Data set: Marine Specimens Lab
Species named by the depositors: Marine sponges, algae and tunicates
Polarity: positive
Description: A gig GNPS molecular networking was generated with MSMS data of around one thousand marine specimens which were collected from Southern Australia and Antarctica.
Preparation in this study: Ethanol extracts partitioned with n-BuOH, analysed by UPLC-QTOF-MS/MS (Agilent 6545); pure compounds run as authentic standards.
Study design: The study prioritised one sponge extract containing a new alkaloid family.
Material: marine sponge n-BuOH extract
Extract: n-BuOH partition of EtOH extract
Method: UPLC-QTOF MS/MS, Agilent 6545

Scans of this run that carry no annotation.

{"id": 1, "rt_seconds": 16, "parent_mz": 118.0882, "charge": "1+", "mass_to_charge": [58.067, 59.073, 66.023, 67.031, 74.924, 94.040], "ab": [20, 3, 5, 100, 19, 21]}

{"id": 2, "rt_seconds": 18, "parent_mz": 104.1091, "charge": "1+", "mass_to_charge": [58.065, 74.921, 87.929, 88.940, 90.917, 91.926], "ab": [100, 60, 28, 21, 9, 12]}

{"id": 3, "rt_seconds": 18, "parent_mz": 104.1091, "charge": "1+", "mass_to_charge": [51.008, 57.044, 58.049, 59.051, 60.064, 74.900, 87.904, 90.890, 101.912], "ab": [19, 7, 100, 10, 20, 55, 9, 4, 6]}

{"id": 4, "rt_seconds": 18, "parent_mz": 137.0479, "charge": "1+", "mass_to_charge": [55.014, 58.937, 60.934, 64.996, 77.017, 78.010, 79.019, 82.017, 96.038, 110.004], "ab": [100, 61, 35, 35, 13, 12, 16, 10, 12, 31]}

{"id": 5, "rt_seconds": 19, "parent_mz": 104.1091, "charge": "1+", "mass_to_charge": [51.010, 58.051, 74.903, 75.910, 76.923, 77.020, 87.912, 90.893], "ab": [6, 100, 32, 10, 6, 18, 5, 18]}

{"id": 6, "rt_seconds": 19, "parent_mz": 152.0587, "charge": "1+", "mass_to_charge": [54.021, 55.016, 56.038, 58.051, 68.034, 74.912, 80.006, 95.040, 98.060, 134.996], "ab": [19, 100, 18, 14, 20, 35, 21, 28, 19, 24]}

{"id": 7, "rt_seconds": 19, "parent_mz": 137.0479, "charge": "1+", "mass_to_charge": [51.012, 55.017, 58.939, 59.940, 60.937, 64.999, 67.013, 78.017, 94.041, 119.009], "ab": [15, 100, 64, 14, 84, 38, 16, 11, 12, 11]}

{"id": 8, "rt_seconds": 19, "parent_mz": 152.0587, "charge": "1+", "mass_to_charge": [53.009, 55.023, 65.005, 74.923, 76.919, 80.016, 90.893, 92.996, 107.023, 109.063], "ab": [35, 50, 20, 100, 51, 29, 33, 29, 19, 21]}

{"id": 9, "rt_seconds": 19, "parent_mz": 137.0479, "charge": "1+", "mass_to_charge": [54.028, 55.023, 58.947, 60.944, 60.980, 65.031, 67.021, 78.025, 92.013, 94.053], "ab": [13, 83, 100, 59, 31, 16, 21, 12, 12, 12]}

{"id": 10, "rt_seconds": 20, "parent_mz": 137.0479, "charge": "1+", "mass_to_charge": [55.023, 58.946, 59.946, 60.944, 60.977, 67.023, 80.040, 82.030, 92.014, 94.052], "ab": [100, 43, 18, 45, 18, 21, 21, 16, 12, 16]}

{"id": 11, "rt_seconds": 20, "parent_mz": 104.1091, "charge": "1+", "mass_to_charge": [51.018, 58.059, 59.060, 60.072, 62.006, 66.028, 74.914, 77.030, 81.024, 91.911], "ab": [57, 100, 11, 20, 11, 10, 33, 25, 9, 16]}

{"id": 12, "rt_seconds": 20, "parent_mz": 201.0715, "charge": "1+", "mass_to_charge": [56.044, 81.037, 97.992, 99.003, 100.012, 139.018, 140.027, 141.033, 142.034, 168.019], "ab": [21, 14, 14, 13, 26, 89, 14, 100, 12, 12]}

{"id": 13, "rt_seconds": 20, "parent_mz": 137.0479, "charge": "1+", "mass_to_charge": [53.035, 55.023, 58.949, 60.945, 60.981, 65.007, 67.023, 82.031, 92.017, 119.022], "ab": [13, 100, 22, 20, 43, 17, 15, 24, 17, 17]}

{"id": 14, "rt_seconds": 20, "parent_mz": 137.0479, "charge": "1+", "mass_to_charge": [55.023, 58.948, 60.981, 65.009, 65.031, 67.023, 78.025, 82.031, 110.022, 119.025], "ab": [100, 22, 19, 19, 8, 11, 9, 27, 13, 11]}

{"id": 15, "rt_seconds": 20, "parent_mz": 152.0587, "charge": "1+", "mass_to_charge": [55.024, 61.919, 64.023, 68.041, 74.923, 80.015, 95.052, 108.030, 109.064, 110.022], "ab": [100, 25, 22, 35, 92, 69, 24, 28, 25, 49]}

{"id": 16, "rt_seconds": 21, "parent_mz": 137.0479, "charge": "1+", "mass_to_charge": [55.023, 56.026, 58.949, 60.943, 60.979, 65.006, 67.021, 82.030, 92.012, 94.030], "ab": [100, 11, 9, 9, 14, 40, 11, 22, 23, 9]}

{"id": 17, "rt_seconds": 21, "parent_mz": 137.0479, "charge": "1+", "mass_to_charge": [55.025, 58.948, 60.982, 65.007, 67.023, 68.022, 82.033, 92.015, 94.032, 119.024], "ab": [100, 12, 22, 25, 49, 8, 24, 22, 15, 11]}

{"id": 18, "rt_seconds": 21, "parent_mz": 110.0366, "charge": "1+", "mass_to_charge": [53.008, 54.014, 55.024, 56.007, 57.013, 64.011, 67.037, 68.011, 68.037, 81.039], "ab": [22, 15, 100, 23, 33, 10, 13, 12, 21, 14]}

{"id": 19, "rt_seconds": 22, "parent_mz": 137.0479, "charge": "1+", "mass_to_charge": [55.023, 58.948, 60.945, 60.981, 65.006, 65.030, 67.022, 82.032, 92.998, 110.021], "ab": [100, 17, 18, 33, 27, 8, 25, 11, 15, 9]}

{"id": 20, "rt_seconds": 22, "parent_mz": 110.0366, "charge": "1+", "mass_to_charge": [52.013, 53.007, 55.024, 56.026, 65.006, 65.032, 66.011, 70.060, 80.042, 95.008], "ab": [56, 25, 100, 15, 43, 23, 16, 20, 23, 20]}

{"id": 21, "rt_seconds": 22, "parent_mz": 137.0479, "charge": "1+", "mass_to_charge": [53.066, 55.057, 60.981, 61.017, 65.048, 67.062, 92.095, 94.088, 110.089, 119.093], "ab": [10, 100, 22, 14, 15, 20, 14, 11, 9, 16]}

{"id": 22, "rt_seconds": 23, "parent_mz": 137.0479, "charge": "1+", "mass_to_charge": [55.024, 60.942, 60.980, 65.005, 67.021, 67.032, 82.030, 92.014, 92.039, 119.023], "ab": [100, 24, 56, 34, 35, 17, 55, 13, 16, 16]}

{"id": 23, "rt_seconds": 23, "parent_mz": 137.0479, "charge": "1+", "mass_to_charge": [51.017, 52.026, 55.023, 60.981, 65.007, 67.020, 78.024, 79.033, 92.016, 119.021], "ab": [12, 12, 100, 25, 24, 15, 16, 11, 20, 12]}

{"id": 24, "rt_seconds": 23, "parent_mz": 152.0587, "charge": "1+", "mass_to_charge": [53.008, 55.024, 65.004, 67.023, 70.011, 74.922, 77.030, 80.016, 80.999, 135.012], "ab": [34, 100, 16, 22, 18, 15, 17, 51, 16, 30]}

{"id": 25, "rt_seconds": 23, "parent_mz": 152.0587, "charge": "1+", "mass_to_charge": [53.008, 55.023, 55.048, 65.004, 67.019, 68.044, 80.016, 108.007, 110.022, 119.046], "ab": [73, 100, 17, 16, 11, 28, 62, 14, 13, 11]}

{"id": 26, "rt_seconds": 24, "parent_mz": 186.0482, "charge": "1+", "mass_to_charge": [56.044, 71.996, 95.051, 97.065, 97.994, 100.010, 125.000, 139.016, 141.032, 153.029], "ab": [31, 17, 36, 30, 20, 59, 32, 23, 100, 50]}

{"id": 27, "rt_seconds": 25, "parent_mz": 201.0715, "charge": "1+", "mass_to_charge": [56.048, 68.048, 95.058, 96.067, 100.022, 101.006, 139.030, 140.033, 141.045, 168.032], "ab": [33, 32, 30, 20, 100, 20, 90, 39, 71, 39]}

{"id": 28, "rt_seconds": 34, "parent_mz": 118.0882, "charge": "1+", "mass_to_charge": [51.040, 55.951, 58.083, 65.056, 66.031, 67.047, 72.954, 78.050, 90.924, 92.918], "ab": [20, 12, 100, 21, 5, 13, 18, 6, 5, 4]}

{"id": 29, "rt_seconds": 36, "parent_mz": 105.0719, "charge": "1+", "mass_to_charge": [49.986, 50.994, 51.997, 77.004], "ab": [15, 100, 6, 23]}

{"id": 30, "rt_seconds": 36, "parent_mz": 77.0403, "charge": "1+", "mass_to_charge": [49.986, 50.994, 53.009, 60.978, 61.984, 62.958, 62.990, 63.966, 72.974, 73.979], "ab": [62, 100, 9, 6, 5, 31, 12, 45, 4, 6]}

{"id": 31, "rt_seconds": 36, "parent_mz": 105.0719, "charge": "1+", "mass_to_charge": [49.986, 50.994, 77.006], "ab": [12, 100, 14]}

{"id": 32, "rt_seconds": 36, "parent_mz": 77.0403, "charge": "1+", "mass_to_charge": [49.986, 50.993, 51.999, 53.010, 61.983, 62.959, 63.967, 72.973, 73.981, 74.985], "ab": [92, 100, 6, 4, 7, 23, 27, 4, 3, 4]}

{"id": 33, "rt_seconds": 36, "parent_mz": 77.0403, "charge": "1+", "mass_to_charge": [49.985, 50.993, 51.997, 58.961, 60.978, 62.957, 63.965, 74.976], "ab": [100, 87, 18, 7, 5, 27, 33, 4]}

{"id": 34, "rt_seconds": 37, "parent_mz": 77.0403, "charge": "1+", "mass_to_charge": [49.986, 50.994, 53.010, 62.959, 63.967, 73.982, 74.988], "ab": [49, 100, 3, 11, 15, 4, 4]}

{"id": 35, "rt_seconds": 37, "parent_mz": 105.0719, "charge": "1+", "mass_to_charge": [49.986, 50.994, 51.999, 60.955, 77.004], "ab": [15, 100, 5, 4, 14]}

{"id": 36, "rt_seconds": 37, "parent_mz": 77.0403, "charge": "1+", "mass_to_charge": [49.986, 50.994, 53.010, 62.955, 63.965], "ab": [43, 100, 4, 3, 34]}

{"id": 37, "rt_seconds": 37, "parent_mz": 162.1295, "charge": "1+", "mass_to_charge": [77.007, 78.013, 91.020, 105.022, 106.028, 107.032, 119.037, 132.044, 146.059, 147.065], "ab": [93, 40, 84, 27, 100, 19, 26, 33, 55, 39]}

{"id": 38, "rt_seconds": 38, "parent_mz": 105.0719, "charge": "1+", "mass_to_charge": [49.987, 50.994, 51.999, 74.990, 77.005, 78.015, 79.022], "ab": [18, 100, 11, 4, 36, 4, 4]}

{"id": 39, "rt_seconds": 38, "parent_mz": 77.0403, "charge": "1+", "mass_to_charge": [49.987, 50.994, 51.989, 60.976, 61.982, 62.959, 63.967, 73.980, 74.994], "ab": [58, 100, 7, 11, 7, 27, 80, 5, 5]}

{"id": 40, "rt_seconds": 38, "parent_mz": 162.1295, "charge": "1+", "mass_to_charge": [77.006, 78.014, 91.021, 105.022, 106.029, 119.038, 130.026, 132.042, 146.057, 147.065], "ab": [99, 18, 23, 12, 100, 17, 14, 14, 31, 43]}

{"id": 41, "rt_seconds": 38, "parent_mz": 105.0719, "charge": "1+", "mass_to_charge": [49.986, 50.994, 51.998, 73.982, 77.006, 78.008], "ab": [19, 100, 8, 4, 27, 4]}

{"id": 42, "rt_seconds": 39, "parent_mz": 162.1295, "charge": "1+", "mass_to_charge": [66.044, 77.037, 91.053, 106.064, 117.056, 118.064, 119.072, 132.079, 146.095, 147.099], "ab": [11, 56, 36, 100, 13, 15, 20, 22, 38, 16]}

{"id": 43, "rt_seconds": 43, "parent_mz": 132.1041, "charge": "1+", "mass_to_charge": [53.012, 53.938, 55.016, 56.941, 58.065, 59.068, 63.996, 72.937, 79.020, 103.050], "ab": [5, 5, 4, 16, 100, 8, 20, 10, 6, 4]}

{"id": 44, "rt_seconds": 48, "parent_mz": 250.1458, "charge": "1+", "mass_to_charge": [118.065, 136.086, 137.046, 164.069, 165.045, 176.070, 192.065, 193.074, 194.075, 204.100], "ab": [11, 27, 33, 13, 9, 80, 95, 100, 22, 13]}

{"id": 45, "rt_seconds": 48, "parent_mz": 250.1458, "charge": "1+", "mass_to_charge": [123.031, 136.086, 137.048, 165.041, 176.072, 192.066, 193.074, 194.075, 204.101, 222.114], "ab": [15, 28, 29, 13, 75, 79, 100, 18, 12, 14]}

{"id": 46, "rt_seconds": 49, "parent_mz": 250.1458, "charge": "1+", "mass_to_charge": [71.047, 135.026, 137.047, 164.070, 165.045, 176.070, 192.065, 193.072, 194.071, 220.093], "ab": [11, 9, 17, 12, 11, 60, 79, 100, 9, 11]}

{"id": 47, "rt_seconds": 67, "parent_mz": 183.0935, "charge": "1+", "mass_to_charge": [89.037, 94.064, 115.055, 116.058, 127.056, 141.060, 155.071, 168.071, 169.076, 183.090], "ab": [7, 4, 100, 9, 5, 8, 4, 9, 6, 17]}

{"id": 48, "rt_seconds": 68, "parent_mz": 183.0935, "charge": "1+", "mass_to_charge": [114.047, 115.055, 116.060, 128.060, 140.049, 141.056, 154.064, 168.068, 181.075, 183.091], "ab": [6, 100, 24, 6, 10, 9, 8, 7, 16, 10]}

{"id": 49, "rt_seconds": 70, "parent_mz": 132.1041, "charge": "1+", "mass_to_charge": [55.934, 56.941, 58.065, 59.067, 62.927, 72.938, 77.037, 79.044, 92.051, 119.071], "ab": [12, 24, 100, 14, 8, 13, 26, 12, 8, 10]}

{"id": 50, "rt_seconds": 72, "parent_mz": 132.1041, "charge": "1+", "mass_to_charge": [51.021, 55.935, 56.939, 56.965, 58.065, 63.022, 65.035, 75.992, 77.038, 91.053], "ab": [12, 16, 5, 6, 100, 5, 7, 4, 17, 7]}

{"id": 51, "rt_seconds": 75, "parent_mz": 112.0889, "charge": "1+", "mass_to_charge": [55.934, 57.935, 69.045, 70.047, 89.038], "ab": [16, 29, 100, 8, 14]}

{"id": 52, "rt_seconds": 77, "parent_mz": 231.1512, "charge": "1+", "mass_to_charge": [57.032, 80.049, 107.067, 122.021, 157.075, 158.090, 171.089, 172.095, 185.107, 186.112], "ab": [4, 6, 5, 6, 4, 4, 21, 6, 100, 28]}

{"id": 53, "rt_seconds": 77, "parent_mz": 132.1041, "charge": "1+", "mass_to_charge": [51.022, 54.031, 55.935, 56.942, 58.064, 59.071, 65.038, 71.930, 74.921, 77.038], "ab": [15, 10, 12, 4, 100, 9, 6, 5, 4, 13]}

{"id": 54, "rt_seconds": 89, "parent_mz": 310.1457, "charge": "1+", "mass_to_charge": [107.048, 161.047, 176.068, 236.069, 237.072, 240.064, 253.075, 254.080, 282.111, 283.113], "ab": [79, 18, 16, 41, 21, 14, 17, 52, 100, 14]}

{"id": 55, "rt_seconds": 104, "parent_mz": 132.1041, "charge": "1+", "mass_to_charge": [55.935, 56.940, 58.027, 58.065, 59.068, 65.041, 77.040, 89.038, 90.045, 91.052], "ab": [8, 7, 6, 100, 5, 6, 16, 4, 6, 4]}

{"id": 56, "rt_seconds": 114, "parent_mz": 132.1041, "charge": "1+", "mass_to_charge": [51.022, 58.065, 59.070, 77.038, 79.052, 81.958, 89.038, 117.056], "ab": [18, 100, 10, 24, 6, 4, 4, 3]}

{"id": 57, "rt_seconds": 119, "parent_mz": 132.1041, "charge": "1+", "mass_to_charge": [50.016, 57.057, 58.066, 59.073, 65.039, 66.021, 66.044, 75.021, 77.041, 91.056], "ab": [4, 5, 100, 10, 4, 4, 5, 5, 12, 6]}

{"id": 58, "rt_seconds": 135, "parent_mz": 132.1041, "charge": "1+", "mass_to_charge": [51.023, 53.011, 53.937, 56.962, 58.064, 59.071, 66.041, 73.026, 77.036, 78.040], "ab": [8, 4, 3, 4, 100, 10, 5, 5, 13, 9]}

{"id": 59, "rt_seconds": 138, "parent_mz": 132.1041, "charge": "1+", "mass_to_charge": [57.033, 58.065, 59.074, 65.038, 77.038, 79.041, 79.053, 117.063], "ab": [5, 100, 5, 10, 11, 6, 12, 4]}

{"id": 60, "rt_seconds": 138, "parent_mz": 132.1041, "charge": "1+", "mass_to_charge": [55.014, 55.933, 56.047, 58.063, 59.073, 63.023, 65.040, 77.037, 90.030, 91.052], "ab": [4, 6, 8, 100, 12, 3, 13, 14, 4, 13]}

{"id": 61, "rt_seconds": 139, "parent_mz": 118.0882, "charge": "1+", "mass_to_charge": [51.022, 52.016, 58.064, 59.068, 65.038, 67.029, 77.038, 78.032, 78.047, 90.899], "ab": [21, 6, 100, 9, 9, 13, 8, 4, 5, 7]}

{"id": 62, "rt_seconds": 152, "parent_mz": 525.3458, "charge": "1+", "mass_to_charge": [67.054, 87.044, 107.084, 113.059, 129.072, 150.091, 175.115, 178.125, 186.138, 192.109], "ab": [87, 62, 100, 93, 64, 74, 74, 67, 73, 88]}

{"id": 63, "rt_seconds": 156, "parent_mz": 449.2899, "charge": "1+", "mass_to_charge": [105.030, 183.108, 375.245, 375.258, 376.250, 387.284, 388.293, 403.281, 431.277, 449.292], "ab": [12, 15, 57, 52, 34, 100, 27, 13, 12, 57]}

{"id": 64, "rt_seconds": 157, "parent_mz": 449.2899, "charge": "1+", "mass_to_charge": [127.056, 137.080, 191.015, 375.250, 376.255, 387.284, 388.289, 423.258, 431.274, 449.289], "ab": [10, 10, 8, 34, 13, 100, 41, 12, 12, 65]}

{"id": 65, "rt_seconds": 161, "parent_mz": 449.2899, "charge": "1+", "mass_to_charge": [71.052, 93.069, 125.057, 153.062, 375.253, 387.285, 393.190, 432.272, 433.275, 449.284], "ab": [33, 31, 30, 28, 51, 90, 27, 41, 28, 100]}

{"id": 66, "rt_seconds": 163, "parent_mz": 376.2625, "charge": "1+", "mass_to_charge": [57.069, 58.071, 125.068, 126.053, 208.145, 209.126, 218.129, 219.110, 275.174, 276.177], "ab": [100, 6, 14, 6, 6, 10, 6, 5, 7, 6]}

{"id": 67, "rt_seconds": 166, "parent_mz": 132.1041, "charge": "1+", "mass_to_charge": [56.048, 58.065, 59.066, 62.928, 65.038, 91.053, 105.066], "ab": [9, 100, 6, 7, 10, 11, 7]}

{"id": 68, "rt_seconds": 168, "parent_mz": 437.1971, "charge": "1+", "mass_to_charge": [88.021, 157.052, 261.162, 283.168, 303.163, 337.230, 378.236, 407.176, 408.216, 437.193], "ab": [6, 10, 13, 4, 23, 7, 18, 23, 14, 100]}

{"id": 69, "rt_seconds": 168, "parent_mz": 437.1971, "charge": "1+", "mass_to_charge": [145.102, 162.089, 232.076, 259.093, 304.120, 310.139, 347.170, 348.258, 437.192], "ab": [24, 18, 33, 19, 18, 9, 4, 41, 100]}

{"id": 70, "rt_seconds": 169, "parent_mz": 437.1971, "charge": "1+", "mass_to_charge": [87.045, 88.021, 109.100, 135.114, 138.091, 199.024, 215.103, 303.112, 306.126, 336.264], "ab": [33, 68, 100, 100, 35, 22, 68, 80, 43, 34]}

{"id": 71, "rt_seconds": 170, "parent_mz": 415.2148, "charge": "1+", "mass_to_charge": [55.016, 91.053, 93.072, 105.073, 119.086, 120.090, 134.037, 174.089, 267.192, 332.245], "ab": [5, 11, 4, 6, 100, 15, 4, 5, 4, 5]}

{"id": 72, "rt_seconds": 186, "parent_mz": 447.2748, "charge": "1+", "mass_to_charge": [107.047, 108.053, 125.021, 137.048, 149.093, 150.097, 259.167, 317.207, 318.211, 359.215], "ab": [43, 28, 25, 25, 67, 17, 20, 100, 35, 25]}

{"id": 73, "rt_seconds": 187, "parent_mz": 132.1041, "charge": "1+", "mass_to_charge": [58.066, 59.073, 60.073, 74.923, 77.041, 90.901, 91.059], "ab": [100, 15, 3, 10, 21, 3, 5]}

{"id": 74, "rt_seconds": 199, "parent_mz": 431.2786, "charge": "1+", "mass_to_charge": [55.057, 81.069, 94.036, 107.084, 130.072, 135.045, 189.127, 195.096, 219.122, 221.147], "ab": [64, 64, 65, 61, 64, 65, 100, 68, 72, 73]}

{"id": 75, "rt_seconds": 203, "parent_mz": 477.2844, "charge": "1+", "mass_to_charge": [60.080, 98.068, 104.108, 123.043, 130.070, 139.036, 143.079, 184.078, 203.151, 306.082], "ab": [33, 25, 59, 100, 25, 85, 26, 35, 28, 24]}

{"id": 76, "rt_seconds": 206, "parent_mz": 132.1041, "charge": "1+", "mass_to_charge": [55.936, 58.066, 59.073, 65.036, 77.038, 91.055, 106.062], "ab": [3, 100, 11, 6, 10, 4, 3]}

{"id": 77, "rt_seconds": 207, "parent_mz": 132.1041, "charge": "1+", "mass_to_charge": [51.021, 58.065, 59.071, 60.081, 65.037, 75.022, 77.037, 79.053, 105.068], "ab": [7, 100, 13, 3, 4, 7, 11, 7, 6]}

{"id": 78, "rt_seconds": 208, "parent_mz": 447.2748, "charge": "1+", "mass_to_charge": [93.072, 110.103, 123.042, 125.018, 125.028, 143.082, 146.992, 149.092, 201.088, 430.239], "ab": [15, 15, 100, 29, 20, 17, 21, 14, 17, 15]}

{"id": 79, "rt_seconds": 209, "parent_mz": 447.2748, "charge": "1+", "mass_to_charge": [51.002, 83.081, 95.084, 96.023, 109.061, 123.040, 124.989, 125.018, 239.135, 279.113], "ab": [15, 15, 18, 12, 16, 100, 13, 45, 13, 13]}

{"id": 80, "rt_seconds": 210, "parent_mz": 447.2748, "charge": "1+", "mass_to_charge": [81.029, 95.085, 123.040, 125.018, 163.054, 175.106, 218.115, 279.115, 309.164, 413.263], "ab": [17, 19, 100, 26, 22, 16, 15, 18, 15, 15]}

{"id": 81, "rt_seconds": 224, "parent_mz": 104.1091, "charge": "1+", "mass_to_charge": [51.022, 53.036, 58.065, 63.021, 65.038, 77.040, 78.033, 88.936], "ab": [100, 8, 66, 5, 38, 4, 8, 8]}

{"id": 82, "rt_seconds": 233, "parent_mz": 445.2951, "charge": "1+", "mass_to_charge": [119.085, 123.042, 137.043, 139.036, 141.044, 152.151, 259.143, 301.208, 302.223, 445.294], "ab": [10, 100, 6, 39, 5, 8, 5, 27, 7, 6]}

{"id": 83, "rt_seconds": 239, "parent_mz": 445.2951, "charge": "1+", "mass_to_charge": [107.084, 119.090, 123.043, 125.106, 139.034, 297.212, 301.220, 302.212, 303.240, 357.239], "ab": [22, 12, 100, 14, 29, 11, 16, 33, 17, 15]}

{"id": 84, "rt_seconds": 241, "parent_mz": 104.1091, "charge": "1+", "mass_to_charge": [50.014, 51.022, 54.046, 58.065, 60.080, 63.021, 74.922, 77.037], "ab": [5, 75, 6, 100, 5, 4, 7, 17]}

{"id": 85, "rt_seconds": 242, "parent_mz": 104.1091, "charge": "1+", "mass_to_charge": [50.014, 51.022, 53.037, 56.047, 58.065, 59.069, 62.016, 65.038, 77.038, 91.925], "ab": [4, 55, 5, 6, 100, 16, 6, 12, 21, 12]}

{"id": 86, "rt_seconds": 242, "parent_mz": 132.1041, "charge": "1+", "mass_to_charge": [51.022, 58.065, 59.069, 60.083, 67.053, 77.038, 91.057, 92.052], "ab": [11, 100, 11, 4, 4, 5, 4, 4]}

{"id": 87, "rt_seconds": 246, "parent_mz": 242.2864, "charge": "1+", "mass_to_charge": [57.070, 58.072, 79.054, 85.067, 116.056, 139.054, 141.071, 146.098, 204.230, 214.141], "ab": [82, 100, 35, 45, 24, 22, 22, 30, 47, 22]}

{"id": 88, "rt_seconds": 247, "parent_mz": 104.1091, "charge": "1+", "mass_to_charge": [51.020, 58.064, 62.014, 74.919, 77.040, 78.033, 92.046], "ab": [8, 100, 8, 13, 4, 11, 10]}

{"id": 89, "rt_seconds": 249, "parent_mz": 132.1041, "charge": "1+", "mass_to_charge": [51.022, 58.065, 59.072, 65.038, 66.046, 77.040, 91.052], "ab": [11, 100, 18, 13, 17, 5, 14]}

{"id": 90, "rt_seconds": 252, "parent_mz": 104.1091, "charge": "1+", "mass_to_charge": [50.016, 50.952, 51.021, 52.027, 58.066, 60.078, 65.038, 74.922, 77.040], "ab": [12, 9, 31, 5, 100, 8, 27, 18, 4]}

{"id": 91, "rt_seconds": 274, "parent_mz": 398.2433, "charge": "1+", "mass_to_charge": [83.046, 127.058, 130.074, 131.085, 135.079, 143.082, 163.110, 292.206, 299.187, 398.240], "ab": [17, 11, 20, 18, 14, 10, 13, 8, 8, 100]}

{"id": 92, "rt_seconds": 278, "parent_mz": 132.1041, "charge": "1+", "mass_to_charge": [58.065, 59.072, 73.025, 77.041, 89.040], "ab": [100, 22, 7, 5, 6]}

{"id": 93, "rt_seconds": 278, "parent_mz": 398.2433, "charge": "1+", "mass_to_charge": [93.070, 109.065, 172.118, 175.065, 178.071, 181.100, 202.126, 313.173, 381.239, 398.243], "ab": [24, 11, 15, 8, 18, 8, 10, 14, 9, 100]}

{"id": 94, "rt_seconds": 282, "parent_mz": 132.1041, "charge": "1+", "mass_to_charge": [58.066, 59.072, 65.036, 77.041, 79.042, 79.060, 89.037, 100.938, 117.071], "ab": [100, 5, 5, 5, 12, 3, 12, 8, 5]}

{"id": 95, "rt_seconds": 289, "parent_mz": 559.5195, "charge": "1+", "mass_to_charge": [71.080, 107.049, 135.109, 162.118, 220.136, 320.327, 399.170, 515.315, 516.329, 559.514], "ab": [16, 24, 29, 17, 15, 23, 15, 34, 14, 100]}

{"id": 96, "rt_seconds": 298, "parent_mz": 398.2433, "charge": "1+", "mass_to_charge": [67.013, 73.026, 95.048, 113.017, 169.104, 206.115, 286.221, 353.198], "ab": [65, 44, 100, 20, 66, 16, 17, 21]}

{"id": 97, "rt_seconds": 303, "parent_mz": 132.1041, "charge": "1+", "mass_to_charge": [58.066, 59.072, 60.084, 74.036, 93.063, 105.059, 117.057], "ab": [100, 10, 12, 5, 8, 6, 15]}

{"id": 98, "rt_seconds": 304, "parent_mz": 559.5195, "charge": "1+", "mass_to_charge": [72.049, 98.981, 104.107, 149.098, 179.113, 394.212, 409.164, 473.259, 559.515], "ab": [1, 7, 3, 5, 5, 1, 1, 3, 100]}

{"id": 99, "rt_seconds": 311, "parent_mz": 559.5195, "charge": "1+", "mass_to_charge": [81.026, 91.053, 260.189, 402.219, 463.320, 513.361, 515.307, 515.340, 516.327, 559.511], "ab": [3, 4, 5, 4, 7, 6, 5, 5, 3, 100]}

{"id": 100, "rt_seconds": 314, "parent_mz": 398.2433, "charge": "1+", "mass_to_charge": [85.995, 96.045, 123.041, 131.085, 195.101, 300.133, 341.201, 341.243, 398.238], "ab": [3, 13, 9, 4, 7, 3, 2, 1, 100]}

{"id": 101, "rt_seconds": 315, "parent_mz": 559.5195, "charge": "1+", "mass_to_charge": [81.073, 82.073, 95.014, 149.096, 176.117, 195.054, 411.341, 457.279, 515.320, 559.517], "ab": [7, 9, 7, 12, 7, 10, 11, 8, 12, 100]}

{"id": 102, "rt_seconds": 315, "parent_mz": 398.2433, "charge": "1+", "mass_to_charge": [91.055, 95.085, 116.052, 145.100, 154.090, 195.024, 232.109, 383.216, 383.291, 398.240], "ab": [16, 4, 13, 9, 19, 12, 20, 6, 2, 100]}

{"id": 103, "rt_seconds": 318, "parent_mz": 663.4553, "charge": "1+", "mass_to_charge": [57.069, 327.081, 383.140, 439.203, 440.204, 495.266, 496.268, 497.273, 551.323, 553.332], "ab": [28, 6, 20, 41, 12, 100, 45, 8, 17, 5]}

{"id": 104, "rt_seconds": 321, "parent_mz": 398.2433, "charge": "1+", "mass_to_charge": [69.070, 91.056, 112.085, 162.054, 162.085, 233.821, 248.109, 314.867, 382.210, 398.238], "ab": [6, 36, 5, 15, 13, 3, 6, 6, 9, 100]}

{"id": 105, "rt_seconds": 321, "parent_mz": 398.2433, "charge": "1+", "mass_to_charge": [65.041, 91.056, 308.694, 334.163, 398.238], "ab": [19, 9, 6, 6, 100]}

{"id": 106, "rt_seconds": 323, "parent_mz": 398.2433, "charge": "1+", "mass_to_charge": [105.072, 118.058, 137.056, 203.075, 342.213, 382.209, 398.240], "ab": [49, 6, 13, 39, 11, 18, 100]}

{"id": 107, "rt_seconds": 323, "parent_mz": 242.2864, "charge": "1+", "mass_to_charge": [57.070, 77.035, 100.114, 109.084, 196.967, 200.144], "ab": [100, 9, 5, 31, 40, 61]}

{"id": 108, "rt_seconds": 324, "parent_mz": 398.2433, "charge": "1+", "mass_to_charge": [73.029, 91.056, 121.079, 123.089, 129.986, 232.085, 353.239, 382.210, 383.211, 398.242], "ab": [23, 19, 21, 26, 9, 20, 14, 9, 18, 100]}

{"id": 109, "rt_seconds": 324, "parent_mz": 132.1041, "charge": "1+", "mass_to_charge": [58.065, 62.928, 63.024, 100.935], "ab": [100, 13, 5, 12]}

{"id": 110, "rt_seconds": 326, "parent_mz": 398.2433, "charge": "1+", "mass_to_charge": [62.982, 70.063, 85.996, 91.054, 92.060, 98.030, 98.098, 109.064, 398.242], "ab": [8, 13, 11, 38, 21, 5, 5, 26, 100]}

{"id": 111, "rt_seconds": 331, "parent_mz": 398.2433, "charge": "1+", "mass_to_charge": [82.072, 91.054, 138.057, 195.991, 313.181, 354.229, 382.208, 383.215, 398.238], "ab": [5, 12, 7, 7, 6, 7, 6, 10, 100]}

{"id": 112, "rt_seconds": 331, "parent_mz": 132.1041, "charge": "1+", "mass_to_charge": [58.064, 62.930, 73.026, 91.059, 93.055], "ab": [100, 4, 21, 7, 11]}

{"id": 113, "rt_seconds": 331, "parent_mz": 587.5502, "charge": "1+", "mass_to_charge": [69.069, 89.056, 99.080, 240.980, 250.175, 302.204, 404.262, 418.332, 430.268, 587.543], "ab": [15, 19, 16, 16, 25, 19, 43, 31, 16, 100]}

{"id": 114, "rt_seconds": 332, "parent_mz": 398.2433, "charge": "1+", "mass_to_charge": [90.088, 91.052, 133.044, 137.057, 137.074, 163.071, 225.097, 225.162, 296.139, 316.901], "ab": [100, 45, 57, 100, 73, 93, 29, 75, 40, 46]}

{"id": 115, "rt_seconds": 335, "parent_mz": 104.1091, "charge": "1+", "mass_to_charge": [58.066, 60.082, 65.038, 74.919], "ab": [100, 10, 12, 7]}

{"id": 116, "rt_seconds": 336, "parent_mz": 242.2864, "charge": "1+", "mass_to_charge": [55.053, 57.072, 157.100], "ab": [23, 100, 11]}

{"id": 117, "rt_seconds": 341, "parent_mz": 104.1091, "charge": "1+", "mass_to_charge": [50.013, 51.023, 58.065, 87.350], "ab": [7, 3, 100, 17]}

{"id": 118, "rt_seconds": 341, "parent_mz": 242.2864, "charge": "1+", "mass_to_charge": [55.016, 57.069, 58.063, 78.038, 157.088], "ab": [5, 100, 29, 5, 7]}
